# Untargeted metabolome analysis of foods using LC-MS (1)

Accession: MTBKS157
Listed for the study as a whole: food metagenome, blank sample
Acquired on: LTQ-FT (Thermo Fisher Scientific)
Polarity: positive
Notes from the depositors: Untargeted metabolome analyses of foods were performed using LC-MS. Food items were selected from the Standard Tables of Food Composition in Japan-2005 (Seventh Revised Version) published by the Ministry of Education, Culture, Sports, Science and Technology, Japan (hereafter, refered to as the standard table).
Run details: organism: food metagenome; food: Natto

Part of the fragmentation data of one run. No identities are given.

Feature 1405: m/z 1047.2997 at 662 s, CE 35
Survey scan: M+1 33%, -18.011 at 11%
Main peaks, >15% at m/z 361.2281 397.1030 722.7767 1018.3894.

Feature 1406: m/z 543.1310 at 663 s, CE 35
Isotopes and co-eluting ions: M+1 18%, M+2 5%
Main peaks, >15% at m/z 383.7854 398.9431 461.0320 498.8981 527.1534.
Other peaks, <15% at m/z 232.0365 275.2952 292.8981 352.1213 361.3007 364.9383 372.2802 417.1666 441.4694 514.2369 540.2203.

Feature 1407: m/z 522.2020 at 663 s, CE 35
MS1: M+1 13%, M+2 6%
Main peaks, >15% at m/z 223.2051 262.1177 306.0325 320.2493 345.2373 360.8712 375.3652 376.3434 377.3257 385.1651 394.1199 402.1883 437.8163 453.3939 485.4604 491.2783 492.4370 493.2497 503.1948 504.3934 505.3661.
Other peaks, <15% at m/z 202.0700 208.1372 227.2788 310.1541 313.3559 366.3801 368.1960 369.2483 405.8359 434.9783 447.2331 473.4033 474.5558 479.4207 486.2641.

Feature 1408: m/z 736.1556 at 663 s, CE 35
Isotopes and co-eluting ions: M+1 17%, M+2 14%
Main peaks, >15% at m/z 232.0558 404.4513 520.3843 542.8804 544.1663 652.0468 670.4346 692.2341 692.9436 701.4322 717.5826 718.5837 719.5566.
Other peaks, <15% at m/z 590.7542 700.3074.

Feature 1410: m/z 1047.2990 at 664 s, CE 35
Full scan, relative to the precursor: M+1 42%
Main peaks, >15% at m/z 306.7290 481.5856 525.2341 543.1311 835.0209 969.8434 988.0391 1029.4172.

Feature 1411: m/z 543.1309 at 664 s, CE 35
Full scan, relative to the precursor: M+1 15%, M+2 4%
Main peaks, >15% at m/z 325.1835 343.3712 352.2755 360.0568 447.2524 461.2411 527.1813.
Other peaks, <15% at m/z 239.2116 298.3735 458.3954 483.2787.

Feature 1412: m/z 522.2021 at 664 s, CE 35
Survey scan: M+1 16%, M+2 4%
Main peaks, >15% at m/z 324.9213 486.8470 504.9512.
Other peaks, <15% at m/z 342.8531 513.0082.

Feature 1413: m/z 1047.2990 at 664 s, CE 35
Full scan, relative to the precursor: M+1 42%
Main peaks, >15% at m/z 338.1415 544.4889 567.4598 602.3809 634.3486 677.3346 833.9478 905.4930 922.7833 962.8499 992.7539 1003.5012.

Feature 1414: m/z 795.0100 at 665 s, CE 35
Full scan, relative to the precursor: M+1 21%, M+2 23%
Main peaks, >15% at m/z 359.3055 602.5206 631.1926 731.2999 732.5797 751.0625 777.2574 778.3798.
Other peaks, <15% at m/z 289.1295 383.2515 401.2493 465.0350 481.3971 508.9937 543.5505 603.6133 610.2157 649.4840 663.7703 703.8433 707.6989 730.4335 750.4304 759.6115 760.2709.

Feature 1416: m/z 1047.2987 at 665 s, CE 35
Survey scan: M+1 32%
Main peaks, >15% at m/z 543.5002 564.6306 705.5115 706.2505 776.3631 873.1846 900.7336 962.9950 1019.3247 1047.3040.
Other peaks, <15% at m/z 516.8822 941.5798.

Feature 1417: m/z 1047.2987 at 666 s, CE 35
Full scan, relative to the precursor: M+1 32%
Main peaks, >15% at m/z 363.7439 381.3598 428.0580 475.6936 525.2114 543.1448 574.1061 635.2001 664.3079 706.4585 768.3326 798.7179 851.3816 857.3464 868.3213 886.0134 892.7997 927.2195 979.0840 1004.3621 1030.1216.
Other peaks, <15% at m/z 452.7662 694.5289 963.7102.

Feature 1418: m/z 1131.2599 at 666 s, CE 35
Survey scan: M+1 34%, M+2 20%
Main peaks, >15% at m/z 642.3585 1013.4072 1062.1588 1112.4255.

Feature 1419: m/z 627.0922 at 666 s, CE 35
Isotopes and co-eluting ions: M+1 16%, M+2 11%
Main peaks, >15% at m/z 582.2870 583.3763 584.4673 609.3879 610.4481 611.5021.
Other peaks, <15% at m/z 275.2238 348.2427 352.2634 369.0862 370.9703 382.3329 410.4825 411.3120 464.7450 465.4957 466.4499 467.3939 469.4404 471.3380 472.2527 480.9004 499.3317 500.3847 509.4960 512.3908 513.0255 522.4835 523.1802 563.5141 570.4001 586.2977 591.7168 592.3446 593.6459 618.9858.

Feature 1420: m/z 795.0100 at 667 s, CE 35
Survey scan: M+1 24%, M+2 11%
Main peaks, >15% at m/z 526.2261 543.2396 586.8339 629.0173 705.2950 708.4800 732.7569 748.3878 749.1127 750.6427 760.5413 776.4899 777.3695 778.6599.
Other peaks, <15% at m/z 290.9509 320.0955 323.3559 409.4008 433.3132 499.3167 527.6296 545.0516 578.3654 581.1045 593.4279 596.4355 601.4008 608.2865 612.7104 648.7758 659.3087 686.5145 688.8364 729.6673 733.5701 765.2039.

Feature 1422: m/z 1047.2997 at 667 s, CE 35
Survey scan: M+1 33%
Main peaks, >15% at m/z 370.9593 542.9075 544.0288 891.5387.

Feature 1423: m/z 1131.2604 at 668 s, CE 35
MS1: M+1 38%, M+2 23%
Main peaks, >15% at m/z 917.0475 945.0331 950.7726 1031.5750 1071.7001 1112.7717.

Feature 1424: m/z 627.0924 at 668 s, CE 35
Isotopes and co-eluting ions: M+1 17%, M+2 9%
Main peaks, >15% at m/z 375.2826 543.9929 582.1652 583.4276 584.5120 592.0815 609.4459 610.3737 611.2901.
Other peaks, <15% at m/z 224.9632 258.2653 269.3365 285.0582 333.2399 352.3497 354.3607 400.4739 415.4182 419.7339 434.1464 453.4502 465.5116 471.1261 472.0707 480.4243 493.4826 495.4738 500.2752 522.2039 556.4518 568.3481 581.3417 585.6240 593.4235 597.4031 618.4336.

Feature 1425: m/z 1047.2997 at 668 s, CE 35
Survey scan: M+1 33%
Main peaks, >15% at m/z 830.5737 885.2997 1005.3015.

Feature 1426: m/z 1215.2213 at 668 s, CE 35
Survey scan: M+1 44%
Main peaks, >15% at m/z 573.9054 830.8744 896.9304 1196.8647.

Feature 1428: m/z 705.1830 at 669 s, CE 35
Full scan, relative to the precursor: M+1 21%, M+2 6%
Main peaks, >15% at m/z 543.3029.
Other peaks, <15% at m/z 483.2069 520.2415 525.2789 645.2775 687.1967 688.4700.

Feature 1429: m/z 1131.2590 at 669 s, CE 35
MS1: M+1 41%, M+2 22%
Main peaks, >15% at m/z 340.9838 687.2479 879.3120 940.6267 954.4701 969.6609 1019.3269 1071.5747 1112.9039.
Other peaks, <15% at m/z 504.2588.

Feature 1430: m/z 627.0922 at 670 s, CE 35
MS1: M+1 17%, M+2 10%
Main peaks, >15% at m/z 336.1987 434.0004 544.2193 581.6802 583.4263 584.4500 609.4338 610.5629.
Other peaks, <15% at m/z 257.3133 352.9820 358.7706 371.1306 385.3832 396.2802 428.2805 429.2547 460.0636 481.4266 489.8681 497.0233 500.2426 508.2744 509.2300 513.2881 521.2332 534.0925 538.6695 565.6165 566.4901 568.4955 580.6242 585.3986 591.8528 593.4330 611.6498 618.3503.

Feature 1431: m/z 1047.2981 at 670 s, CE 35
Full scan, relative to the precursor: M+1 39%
Main peaks, >15% at m/z 980.6145 988.4521 1005.7312.

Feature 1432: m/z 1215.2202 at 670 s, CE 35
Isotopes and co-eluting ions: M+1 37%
Main peaks, >15% at m/z 566.8522 847.6288 867.1381 873.1158 1170.5620 1175.7754 1197.3333.

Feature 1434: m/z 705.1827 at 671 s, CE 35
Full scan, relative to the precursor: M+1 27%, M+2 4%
Main peaks, >15% at m/z 543.2643.
Other peaks, <15% at m/z 525.1845 645.2713 687.3917.

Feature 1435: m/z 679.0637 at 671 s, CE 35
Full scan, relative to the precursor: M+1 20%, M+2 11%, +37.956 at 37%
Main peaks, >15% at m/z 543.2189.

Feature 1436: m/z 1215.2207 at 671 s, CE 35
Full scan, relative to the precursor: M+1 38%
Main peaks, >15% at m/z 750.5697 830.7814 961.8929.

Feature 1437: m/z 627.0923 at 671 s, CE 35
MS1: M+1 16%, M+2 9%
Main peaks, >15% at m/z 514.3099 522.7744 543.2859 544.9500 582.3349 583.0690 584.5386 585.4094 587.5395 610.4921 611.4714 612.4866.
Other peaks, <15% at m/z 368.3971 386.2611 399.1335 400.0435 404.2431 413.3776 436.1564 461.0387 467.0673 473.4775 477.3923 493.0027 496.7603 498.2822 500.2771 509.6957 530.6260 532.3558 561.5391 569.5271 586.5687 593.2454 594.3734 620.2247.

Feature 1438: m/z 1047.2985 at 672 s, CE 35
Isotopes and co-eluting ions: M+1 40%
Main peaks, >15% at m/z 723.0123 755.6561 1032.6357.

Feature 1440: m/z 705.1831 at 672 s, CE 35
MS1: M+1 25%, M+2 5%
Main peaks, >15% at m/z 543.2228.
Other peaks, <15% at m/z 645.2144 687.3777.
